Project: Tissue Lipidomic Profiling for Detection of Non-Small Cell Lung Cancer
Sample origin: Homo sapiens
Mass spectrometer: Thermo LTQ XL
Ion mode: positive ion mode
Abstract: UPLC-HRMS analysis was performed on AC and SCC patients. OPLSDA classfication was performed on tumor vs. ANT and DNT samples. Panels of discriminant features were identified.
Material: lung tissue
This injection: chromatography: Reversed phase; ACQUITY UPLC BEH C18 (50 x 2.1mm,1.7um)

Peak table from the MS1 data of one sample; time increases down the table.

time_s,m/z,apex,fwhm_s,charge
948,973.7611,3.0e6,8,1
948,815.7060,2.4e6,9,1
948,883.7145,2.2e6,8,1
948,1050.9267,2.1e6,6,1
948,1072.9085,1.7e6,6,1
948,857.6988,1.3e6,7,1
948,967.8415,1.2e6,10,-
948,966.8338,1.2e6,7,-
948,121.1247,8.8e5,7,-
948,784.5272,8.5e5,9,-
948,738.6239,7.3e5,10,-
949,205.0682,1.1e7,9,1
949,893.7563,7.8e6,6,1
949,909.7309,2.5e6,6,1
949,919.7713,1.3e6,8,1
949,992.8491,1.2e6,8,1
949,1108.9098,7.7e5,6,1
949,685.4351,7.3e5,9,-
949,831.6828,6.9e5,8,1
951,381.0793,3.6e6,10,1
951,908.8068,2.2e6,3,1
951,1100.3107,2.1e6,5,2
951,913.7622,1.1e6,7,1
952,114.0916,4.9e6,43,-
952,1030.8639,4.4e6,6,1
952,968.8627,1.6e6,5,1
953,947.7456,8.8e6,12,1
953,102.9785,2.5e6,8,-
953,883.7944,1.9e6,5,-
953,103.0899,1.6e6,6,-
953,887.7456,1.5e6,6,-
953,940.8287,1.1e6,15,-
954,100.8613,1.1e6,7,-
955,1006.8634,6.6e6,9,1
955,918.8468,5.5e6,8,1
955,944.8630,3.8e6,8,1
955,526.2931,1.8e6,6,-
955,103.2016,1.3e6,8,-
955,886.8582,1.1e6,8,1
956,100.4233,9.3e6,6,-
956,980.8481,9.1e6,8,1
956,917.8283,4.7e6,6,-
956,1079.9436,4.6e6,7,1
956,100.3097,3.4e6,7,3
956,943.8424,2.9e6,8,-
956,100.4214,2.3e6,8,-
956,877.8945,2.2e6,5,-
956,219.1971,1.5e6,6,-
956,103.3137,1.1e6,7,-
956,219.4480,1.0e6,6,-
956,339.2893,9.2e5,7,-
956,100.9738,9.0e5,7,-
957,871.7136,7.4e6,6,1
957,442.4002,6.9e6,8,1
957,100.5347,3.4e6,6,-
957,668.6331,3.1e6,6,-
957,892.8273,2.4e6,14,1
957,884.8053,1.9e6,6,1
957,910.8190,1.4e6,7,1
957,100.8623,1.4e6,7,-
957,140.0681,1.3e6,7,-
957,225.7009,8.6e5,7,-
959,1053.9278,3.3e6,7,1
959,601.5186,2.5e6,6,1
959,575.5028,1.5e6,7,1
959,1137.8200,1.2e6,6,2
959,912.8729,1.1e6,10,1
959,313.2735,8.7e5,9,-
959,175.1481,7.6e5,9,-
960,960.8882,4.2e6,6,1
960,858.7900,2.5e6,8,1
960,832.7747,1.3e6,3,-
960,750.5427,1.1e6,5,1
960,528.3087,8.3e5,5,-
961,845.6987,8.6e6,7,1
961,502.2926,7.8e6,6,1
961,933.7872,6.9e6,7,1
961,866.8131,2.3e6,10,1
961,950.7643,1.6e6,6,-
961,1033.8845,8.3e5,5,-
962,724.5276,3.5e6,6,1
963,954.8446,7.2e6,12,1
963,985.8186,7.6e5,9,1
963,886.8205,7.5e5,7,1
964,959.8024,3.1e6,8,1
964,1174.8307,1.9e6,5,2
964,860.8052,1.7e6,6,1
964,630.6180,1.4e6,7,1
964,865.7606,1.4e6,7,1
964,975.7772,1.3e6,7,1
964,834.7900,1.1e6,7,1
966,890.8163,8.4e6,7,1
966,864.8008,7.2e6,8,1
966,895.7720,4.2e6,6,1
966,869.7563,3.5e6,7,1
966,916.8315,2.6e6,10,-
966,911.7465,1.3e6,7,1
966,885.7304,1.0e6,7,1
966,921.7871,1.0e6,8,1
966,839.7460,8.1e5,6,1
967,838.7851,4.1e6,12,1
967,843.7409,2.0e6,7,1
967,604.6027,8.9e5,6,-
967,619.5269,7.3e5,13,1
968,632.6340,1.0e6,12,-
970,114.0917,4.8e6,12,-
971,935.8030,6.4e6,7,1
971,530.3245,1.7e6,6,1
973,951.7767,2.6e6,7,1
973,1034.8952,1.2e6,7,1
973,961.8180,1.1e6,10,1
973,101.0864,1.1e6,5,-
973,496.3396,8.9e5,7,-
974,925.7613,1.1e7,6,1
974,899.7458,6.7e6,6,1
974,1008.8795,5.7e6,6,1
974,982.8648,3.8e6,6,1
974,100.5358,3.5e6,5,-
974,605.5503,2.9e6,6,1
974,100.6473,2.3e6,5,-
974,946.8804,2.3e6,7,1
974,1081.9603,2.0e6,6,1
974,577.5190,1.7e6,6,1
974,603.5347,1.3e6,6,1
974,919.8477,1.1e6,6,-
974,888.8730,1.1e6,5,1
974,100.5340,9.5e5,6,-
974,914.8893,9.4e5,8,1
974,945.8594,8.5e5,7,-
975,102.1282,3.4e6,38,-
975,920.8632,1.7e6,7,1
975,121.1250,9.8e5,13,-
976,956.8520,7.0e6,8,1
976,579.5346,5.5e6,7,1
976,894.8489,3.0e6,7,1
976,551.5034,2.5e6,7,1
976,866.8165,1.8e6,14,-
976,893.8327,1.2e6,13,-
976,860.8062,8.5e5,6,1
977,873.7301,1.2e7,8,1
977,752.5586,2.0e6,7,1
978,502.2928,4.1e6,6,1
980,480.3084,3.3e6,6,1
980,702.5428,2.2e6,6,1
980,862.8215,2.2e6,5,1
980,867.7771,1.5e6,6,1
980,563.5396,7.0e5,5,-
981,841.7610,1.2e6,5,1
981,836.8060,1.1e6,5,1
982,1028.9520,2.8e6,5,1
982,892.8318,1.7e6,8,-
982,918.8476,1.0e6,7,-
982,897.7872,8.0e5,7,1
983,632.6340,1.5e6,7,1
983,867.8201,9.2e5,15,-
983,871.7722,8.5e5,7,1
988,963.8343,1.0e6,8,1
989,932.8632,5.6e6,6,1
989,937.8187,2.8e6,7,1
989,958.8792,2.1e6,8,1
989,953.7926,1.1e6,5,1
990,906.8477,1.0e7,6,1
990,911.8031,4.1e6,6,1
990,927.7769,1.6e6,6,1
990,1010.8998,8.2e5,7,1
991,429.3729,3.7e6,27,-
991,984.8800,3.7e6,6,1
992,901.7612,8.1e6,6,1
992,579.5345,2.0e6,6,1
992,922.8795,1.6e6,6,1
992,607.5657,1.3e6,6,1
995,894.8478,9.3e5,13,1
998,632.6339,9.3e5,6,1
1002,1097.0147,1.9e6,5,1
1002,101.0966,8.5e5,156,-
1005,934.8788,2.4e6,7,1
1005,960.8942,1.5e6,8,1
1005,939.8345,9.9e5,8,1
1005,986.9108,9.0e5,9,1
1005,965.8498,8.6e5,8,1
1006,913.8187,7.6e6,6,1
1006,929.7919,2.3e6,6,1
1006,1012.9111,1.1e6,6,1
1006,1127.0608,7.4e5,6,1
1006,607.5656,7.0e5,6,-
1011,102.1282,3.7e6,53,-
1012,922.8789,1.0e6,10,1
1012,948.8945,9.3e5,9,1
1019,962.9099,1.4e6,8,1
1019,988.9252,8.5e5,8,1
1019,1165.0776,7.7e5,6,1
1020,936.8942,2.1e6,7,1
1020,941.8506,1.1e6,8,1
1024,1195.1241,2.2e6,6,1
1025,102.0918,4.1e6,7,-
1025,205.0723,1.1e6,17,-
1025,950.9100,9.9e5,8,1
1032,964.9256,1.1e6,6,1
1034,102.0918,4.1e6,13,-
1047,102.0918,4.3e6,16,-
1049,815.6996,2.0e6,5,1
1049,813.6853,1.2e6,5,1
1050,114.0917,5.4e6,96,-
1060,102.0918,4.2e6,6,-
1060,205.0722,1.2e6,19,-
1064,102.1282,4.0e6,50,-
1065,102.0918,4.2e6,5,-
1067,119.1069,2.7e6,151,-
1070,102.0918,4.0e6,15,-
1077,114.0916,5.4e6,6,-
1077,149.0233,2.6e6,243,-
